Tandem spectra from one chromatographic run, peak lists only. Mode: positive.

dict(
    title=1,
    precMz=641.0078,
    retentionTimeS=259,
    msms=[(147.0949, 22), (175.0934, 17), (201.1177, 16), (205.0493, 16), (246.2463, 14), (251.1179, 13), (256.8907, 18), (270.9640, 18), (312.9906, 18), (327.9825, 29), (379.0887, 16), (429.2240, 13), (442.9955, 14), (451.0746, 11), (454.8766, 11), (462.8997, 16), (475.8434, 13), (477.0101, 14), (494.9091, 22), (533.0009, 11), (541.9167, 19), (554.0226, 20), (554.9297, 12), (602.0121, 100), (602.0505, 70), (603.0386, 34), (622.0242, 13), (622.1753, 19)]
)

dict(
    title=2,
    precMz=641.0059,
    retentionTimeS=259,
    msms=[(160.9191, 19), (298.9991, 19), (321.1718, 11), (331.2158, 11), (355.9490, 8), (384.1804, 9), (393.9771, 13), (460.7502, 15), (469.0173, 12), (478.9857, 14), (504.8092, 9), (507.0943, 8), (515.1018, 9), (518.0239, 8), (539.9752, 10), (540.0082, 24), (580.1465, 9), (583.1091, 20), (583.2770, 11), (584.8915, 12), (600.9520, 12), (601.9534, 21), (602.0402, 100), (602.0999, 19), (602.1855, 17), (602.9897, 12), (603.0514, 22), (622.0655, 14)]
)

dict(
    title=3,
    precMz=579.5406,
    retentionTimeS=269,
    msms=[(133.0382, 12), (133.0613, 15), (133.0849, 100), (166.0993, 14), (177.0837, 25), (177.1192, 38), (177.1575, 13), (194.9297, 12), (219.1306, 19), (223.1432, 10), (239.1547, 11), (263.1675, 17), (266.1335, 18), (283.1907, 12), (309.2386, 12), (350.1938, 17), (365.0763, 11), (370.8015, 11), (379.1244, 12), (400.9085, 9), (400.9943, 15), (433.1406, 16), (437.2128, 11), (453.0615, 11), (457.3193, 11), (467.0240, 11), (499.0070, 14), (512.7931, 13)]
)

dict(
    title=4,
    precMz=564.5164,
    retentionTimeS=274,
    msms=[(124.0775, 15), (131.0473, 11), (131.0684, 23), (133.0563, 18), (133.0871, 100), (133.1610, 14), (149.0887, 18), (177.0978, 38), (177.1260, 22), (187.0803, 20), (221.1179, 14), (222.1185, 17), (232.9523, 12), (238.8766, 12), (245.1389, 17), (271.1383, 16), (307.1091, 12), (347.1293, 13), (372.7224, 15), (383.6874, 12), (385.2257, 17), (390.8414, 11), (394.1945, 14), (458.9825, 14), (460.2832, 12), (494.9701, 16), (525.3352, 11), (542.4818, 12)]
)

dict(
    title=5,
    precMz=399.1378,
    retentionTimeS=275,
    msms=[(95.0831, 11), (100.1061, 16), (113.9642, 14), (115.9458, 6), (129.0780, 10), (133.0617, 17), (133.9682, 19), (150.0919, 21), (151.0734, 16), (213.0351, 7), (214.1666, 9), (229.0372, 12), (232.1678, 100), (233.1676, 6), (287.9700, 7), (289.0912, 6), (290.0060, 7), (300.0532, 11), (301.0555, 5), (319.9739, 8), (337.2108, 8), (340.2164, 8)]
)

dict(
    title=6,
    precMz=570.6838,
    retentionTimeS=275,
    msms=[(102.0689, 60), (117.0888, 19), (124.0788, 31), (131.0716, 14), (132.0005, 21), (133.0884, 100), (133.1400, 21), (152.0418, 19), (155.0786, 25), (166.0965, 13), (177.1085, 43), (179.1094, 16), (199.1287, 16), (212.1363, 18), (221.1280, 16), (365.9165, 12), (367.0067, 13), (372.2195, 22), (396.2212, 23), (406.7062, 13), (437.1251, 16), (441.2531, 14), (445.1170, 16), (483.2824, 14), (491.2307, 16), (540.9425, 13), (556.9833, 15), (567.2693, 15)]
)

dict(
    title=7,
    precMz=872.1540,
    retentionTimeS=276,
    msms=[(133.0825, 8), (144.0752, 10), (146.0947, 10), (176.8776, 6), (177.1234, 7), (251.0665, 10), (251.1223, 100), (252.1184, 12), (253.1231, 9), (253.9329, 7), (268.8677, 6), (290.9625, 7), (416.7845, 5), (458.0499, 5), (643.9130, 23), (643.9409, 19), (644.0162, 47), (644.0723, 23), (645.0593, 12), (646.0176, 5), (696.6740, 6), (714.9610, 6), (745.0887, 5), (745.2469, 10), (747.7361, 5), (760.0109, 8), (762.0924, 6), (776.8112, 6)]
)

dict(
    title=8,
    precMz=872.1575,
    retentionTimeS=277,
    msms=[(102.0745, 10), (133.0763, 4), (251.0962, 48), (251.1299, 100), (251.1672, 5), (252.0803, 13), (252.1355, 9), (255.1171, 6), (269.1419, 6), (339.0580, 5), (342.8010, 6), (404.4018, 4), (410.8351, 6), (473.1141, 6), (494.6050, 9), (497.2119, 7), (514.5781, 7), (535.0697, 5), (541.3156, 5), (546.9105, 10), (547.1794, 6), (621.9733, 7), (643.9488, 19), (644.0167, 34), (645.0435, 8), (656.9641, 6), (691.5288, 5), (714.9328, 5)]
)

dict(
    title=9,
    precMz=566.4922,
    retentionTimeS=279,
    msms=[(102.0643, 59), (111.0390, 28), (124.0780, 51), (131.1397, 19), (133.0716, 69), (133.0848, 100), (144.0542, 17), (144.0846, 40), (166.1019, 19), (168.1210, 21), (175.0915, 20), (177.0756, 16), (177.0955, 26), (177.1211, 47), (199.1276, 22), (221.1189, 23), (221.1592, 21), (239.1128, 19), (283.1550, 17), (289.1516, 16), (317.0049, 16), (327.2100, 22), (334.1183, 17), (362.0557, 16), (362.1839, 21), (459.2724, 15), (467.6741, 18), (521.3156, 16)]
)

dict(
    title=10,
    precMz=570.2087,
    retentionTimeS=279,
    msms=[(102.0688, 15), (102.0824, 18), (114.0601, 15), (117.1203, 11), (131.0623, 10), (133.0854, 100), (137.0542, 16), (146.0795, 13), (153.0303, 12), (155.0979, 30), (159.0955, 10), (166.0908, 14), (177.1134, 31), (199.1215, 21), (221.1347, 15), (232.1284, 14), (261.1341, 12), (265.1712, 22), (369.1430, 15), (391.1921, 19), (406.7954, 12), (407.8939, 11), (421.2065, 13), (435.0122, 11), (469.7600, 15), (494.7148, 10), (514.2978, 10), (567.3005, 10)]
)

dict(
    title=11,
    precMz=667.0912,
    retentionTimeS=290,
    msms=[(477.9964, 3), (478.0238, 2), (540.0223, 10), (558.0331, 4), (621.8066, 3), (621.8746, 4), (622.0473, 100), (622.9732, 5), (623.0493, 13), (624.0469, 4)]
)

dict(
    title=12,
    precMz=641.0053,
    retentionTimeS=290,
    msms=[(222.1711, 24), (229.0456, 21), (322.0281, 19), (333.0308, 12), (376.1358, 9), (395.1490, 19), (452.2407, 11), (482.9613, 16), (499.9805, 14), (509.3900, 11), (515.0592, 12), (516.2687, 9), (518.0106, 14), (541.0728, 13), (542.0007, 9), (543.0093, 17), (544.9546, 11), (566.8853, 13), (582.0306, 15), (601.2208, 16), (601.9102, 20), (601.9807, 57), (602.0206, 100), (603.0398, 12), (603.0876, 15), (603.1183, 21), (603.9968, 12), (619.9695, 14)]
)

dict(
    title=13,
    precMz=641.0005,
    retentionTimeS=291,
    msms=[(207.0731, 15), (234.9051, 19), (300.0070, 23), (348.8868, 15), (352.9541, 19), (396.2122, 17), (412.8992, 11), (440.8558, 17), (454.9754, 14), (456.1677, 20), (461.1922, 15), (462.8825, 18), (465.0379, 14), (482.8531, 13), (499.1006, 15), (513.9136, 14), (518.0511, 31), (532.9564, 16), (540.8997, 16), (582.0443, 16), (589.1389, 21), (593.2632, 21), (596.1710, 20), (602.0187, 100), (604.0444, 15), (615.2144, 20), (619.9631, 16), (625.0894, 11)]
)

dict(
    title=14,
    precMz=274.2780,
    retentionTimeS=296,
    msms=[(102.0951, 2), (105.9893, 2), (106.0562, 1), (106.0873, 12), (139.0859, 2), (145.0630, 6), (146.0991, 2), (153.9924, 3), (167.1520, 3), (186.0367, 2), (188.9718, 2), (213.2444, 2), (230.2511, 3), (231.2432, 2), (242.2369, 3), (243.2513, 3), (248.8990, 2), (256.2658, 18), (257.2414, 3), (257.2741, 4), (267.0904, 2), (274.2759, 100)]
)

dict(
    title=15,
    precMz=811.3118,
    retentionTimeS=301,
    msms=[(139.1106, 11), (193.0816, 6), (194.0518, 10), (297.1433, 10), (298.8313, 12), (306.2365, 7), (356.2191, 11), (396.2321, 9), (425.0670, 12), (425.1347, 100), (426.0857, 6), (426.1517, 12), (427.0691, 9), (427.1325, 15), (473.1364, 5), (505.0399, 8), (546.0523, 7), (579.9678, 5), (584.1136, 8), (603.9496, 7), (615.0165, 9), (622.0319, 7), (675.0812, 7), (676.1171, 6), (677.3365, 8), (748.1323, 6), (750.0917, 10), (789.0033, 7)]
)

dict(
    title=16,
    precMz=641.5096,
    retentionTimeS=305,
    msms=[(123.9942, 18), (159.0161, 16), (216.9381, 9), (280.9881, 11), (290.9755, 25), (309.0872, 11), (313.0901, 21), (333.1798, 15), (352.7216, 12), (371.9490, 9), (373.9597, 13), (414.0433, 11), (423.1391, 11), (435.9785, 19), (453.7865, 11), (455.9805, 11), (456.9711, 13), (457.0087, 13), (475.9952, 11), (501.0119, 12), (521.0116, 9), (537.9550, 11), (541.9905, 13), (555.9595, 9), (560.9821, 17), (584.0198, 10), (602.0236, 100), (603.0176, 10)]
)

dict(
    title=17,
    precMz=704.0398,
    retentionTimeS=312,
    msms=[(98.9855, 14), (136.9211, 11), (137.0955, 22), (207.0386, 14), (210.8467, 15), (344.8651, 14), (380.2338, 14), (383.0659, 7), (387.0201, 12), (397.7897, 17), (401.4530, 5), (404.1826, 14), (452.8584, 19), (502.9851, 10), (510.8981, 9), (515.0198, 10), (536.7436, 9), (572.9604, 13), (574.9847, 7), (593.0104, 11), (602.0281, 25), (616.9265, 13), (640.7329, 9), (640.9174, 10), (643.9391, 16), (644.0074, 100), (645.0100, 20), (678.8764, 12)]
)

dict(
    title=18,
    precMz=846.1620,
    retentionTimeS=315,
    msms=[(225.1438, 19), (225.1844, 3), (249.8925, 5), (309.1795, 3), (312.1237, 3), (356.8563, 3), (376.0004, 4), (431.1193, 2), (444.8196, 3), (471.1541, 3), (539.0335, 3), (557.2294, 3), (572.9223, 3), (576.9104, 2), (597.9450, 3), (605.6673, 3), (625.0571, 3), (644.0096, 100), (645.0179, 18), (645.1189, 3), (646.0056, 3), (667.2520, 3), (672.3441, 3), (678.5618, 3), (690.4843, 3), (765.0503, 3), (771.1646, 3), (797.0413, 4)]
)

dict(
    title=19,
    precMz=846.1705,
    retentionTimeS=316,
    msms=[(225.1502, 17), (225.1861, 5), (226.1479, 6), (226.9732, 4), (293.0214, 6), (311.1554, 3), (341.2836, 5), (356.0851, 9), (358.9935, 4), (365.1369, 3), (375.1990, 5), (450.7965, 4), (538.2574, 3), (590.9729, 4), (596.8768, 5), (613.0928, 4), (622.6406, 4), (622.9460, 3), (644.0089, 100), (644.1157, 6), (644.7079, 3), (645.0154, 23), (665.1693, 5), (710.9677, 8), (724.9345, 3), (788.5969, 5), (811.0209, 5), (819.4166, 4)]
)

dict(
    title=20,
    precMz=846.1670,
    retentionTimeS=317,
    msms=[(171.1014, 8), (172.0334, 10), (178.8850, 10), (204.9776, 10), (206.9221, 13), (216.9778, 13), (225.1447, 21), (226.1552, 10), (245.1564, 9), (271.0573, 14), (300.9410, 11), (307.1662, 13), (358.8461, 11), (364.8814, 10), (371.0586, 8), (389.0724, 12), (395.9749, 9), (414.8820, 10), (460.8400, 10), (547.2237, 10), (548.6163, 14), (568.3637, 9), (615.9193, 8), (622.0297, 10), (644.0159, 100), (702.9651, 10), (719.1003, 10), (760.3756, 10)]
)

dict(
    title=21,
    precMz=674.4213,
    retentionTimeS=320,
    msms=[(175.0735, 16), (184.0776, 8), (195.8735, 6), (197.0140, 8), (201.0878, 22), (227.0674, 5), (228.0727, 5), (232.9268, 10), (244.0771, 6), (245.0832, 100), (246.0836, 10), (247.0715, 6), (249.1657, 6), (296.8852, 7), (332.8281, 5), (341.0035, 6), (363.0036, 7), (372.9572, 6), (374.9251, 5), (407.0996, 14), (409.1759, 7), (417.4906, 8), (447.1546, 11), (537.9907, 4), (554.0328, 10), (566.9818, 9), (602.0229, 9), (630.4269, 5)]
)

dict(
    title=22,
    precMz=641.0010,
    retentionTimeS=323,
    msms=[(191.0775, 55), (213.2041, 63), (274.9371, 49), (286.9954, 39), (329.0341, 63), (357.8258, 58), (363.9601, 41), (410.3204, 56), (414.7890, 45), (436.8861, 52), (437.2008, 49), (439.1717, 48), (454.9606, 39), (455.9844, 57), (462.9095, 45), (464.2745, 50), (491.5780, 46), (513.0405, 40), (518.0527, 47), (548.9888, 43), (582.0268, 40), (602.0586, 100), (602.1133, 49), (602.9799, 87), (603.0848, 39), (622.1094, 35), (624.4913, 41), (639.3109, 46)]
)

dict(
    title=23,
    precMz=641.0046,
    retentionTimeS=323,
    msms=[(155.0524, 16), (183.0846, 14), (226.9058, 21), (250.7951, 11), (260.0527, 15), (297.2161, 15), (313.1603, 18), (330.1256, 18), (339.0126, 20), (341.0752, 16), (393.9226, 23), (399.9646, 16), (414.0671, 17), (437.1917, 73), (511.0034, 14), (521.1623, 12), (535.0892, 19), (542.0226, 14), (558.2685, 10), (571.0814, 28), (574.9232, 14), (589.3381, 10), (602.0271, 100), (603.0153, 12), (603.0770, 11), (603.2878, 15), (617.9613, 25), (641.0047, 50)]
)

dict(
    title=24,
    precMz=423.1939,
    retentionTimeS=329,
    msms=[(116.0775, 15), (121.0660, 13), (155.9746, 10), (161.0226, 13), (197.2282, 5), (209.1133, 10), (274.0233, 10), (275.0545, 14), (303.2278, 9), (323.8598, 8), (342.0254, 11), (351.2200, 12), (404.3434, 8), (423.1926, 100)]
)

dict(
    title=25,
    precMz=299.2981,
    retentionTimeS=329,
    msms=[(109.0980, 18), (170.9121, 13), (199.1311, 12), (211.0788, 13), (211.2062, 12), (245.9489, 13), (248.7201, 10), (268.2592, 100), (268.9591, 5), (269.2651, 41), (282.2308, 14), (282.2793, 10)]
)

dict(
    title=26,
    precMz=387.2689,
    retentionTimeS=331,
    msms=[(131.0566, 10), (133.9666, 7), (134.9741, 5), (135.0780, 7), (137.9405, 3), (154.9356, 10), (184.9308, 8), (204.8828, 9), (215.0342, 8), (215.0661, 8), (226.9279, 6), (249.0062, 6), (253.0902, 10), (315.1406, 7), (343.1613, 16), (347.1340, 5), (347.3575, 7), (387.2704, 100)]
)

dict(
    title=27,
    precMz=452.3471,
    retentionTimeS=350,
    msms=[(100.1113, 14), (108.1143, 15), (121.9889, 9), (147.0739, 15), (175.0408, 7), (185.0559, 11), (191.1433, 7), (203.1421, 13), (207.0744, 6), (223.1105, 8), (228.8938, 6), (241.1186, 6), (241.1420, 9), (242.1229, 8), (247.2337, 8), (260.1675, 6), (293.0919, 9), (297.1787, 8), (316.9551, 7), (320.2502, 8), (335.1628, 9), (341.2271, 9), (353.1978, 5), (353.2472, 100), (354.2540, 10), (368.0697, 6), (390.1263, 6), (435.2267, 9)]
)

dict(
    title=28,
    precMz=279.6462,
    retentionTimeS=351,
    msms=[(104.1029, 9), (110.9809, 10), (112.9862, 18), (130.0283, 14), (149.0110, 9), (149.0259, 11), (150.0132, 10), (162.9425, 8), (163.0019, 9), (180.9729, 12), (184.0711, 100), (185.0863, 12), (190.9653, 8), (192.9521, 11), (198.9641, 12), (204.1012, 7), (210.9626, 8), (217.0807, 13), (222.0247, 17), (224.0979, 11), (229.9727, 8), (237.0527, 9), (240.1120, 7), (244.0205, 7), (255.0094, 11), (258.0377, 8), (263.0222, 7), (271.1435, 9)]
)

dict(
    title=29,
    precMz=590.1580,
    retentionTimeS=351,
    msms=[(121.0988, 31), (149.0078, 22), (173.0332, 36), (184.0701, 65), (192.9533, 50), (211.0682, 22), (224.0892, 32), (226.1030, 24), (233.1268, 26), (234.9906, 26), (240.0960, 25), (241.1006, 25), (271.1443, 45), (280.1454, 100), (296.0437, 24), (316.8682, 31), (319.1955, 27), (324.1831, 22), (337.1979, 67), (340.2173, 27), (347.0755, 22), (383.1890, 29), (417.0979, 23), (455.1757, 35), (473.1571, 24), (473.1899, 34), (475.1805, 23), (508.9600, 24)]
)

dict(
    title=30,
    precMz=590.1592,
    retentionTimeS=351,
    msms=[(104.1047, 30), (158.0340, 42), (167.0323, 31), (169.0440, 39), (178.0690, 32), (184.0732, 79), (192.9559, 25), (193.9620, 37), (196.1320, 31), (240.0919, 28), (257.9942, 32), (280.1494, 48), (306.1465, 42), (315.1878, 35), (320.1859, 33), (337.2047, 100), (338.2049, 30), (362.2007, 26), (365.2045, 31), (410.3249, 31), (462.2122, 26), (473.1942, 27), (493.0695, 28), (504.2009, 32), (521.2807, 35), (534.3183, 30), (558.2839, 30), (568.9147, 37)]
)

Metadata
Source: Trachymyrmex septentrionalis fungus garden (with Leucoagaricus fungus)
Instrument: maXis
Latitude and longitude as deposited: 33.08 N, 81.77 W
Setting: Georgia (colony collection site)
Material: fungus garden
Extract: dichloromethane-methanol 2:1
Method: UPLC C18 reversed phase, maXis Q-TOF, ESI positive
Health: healthy
Title: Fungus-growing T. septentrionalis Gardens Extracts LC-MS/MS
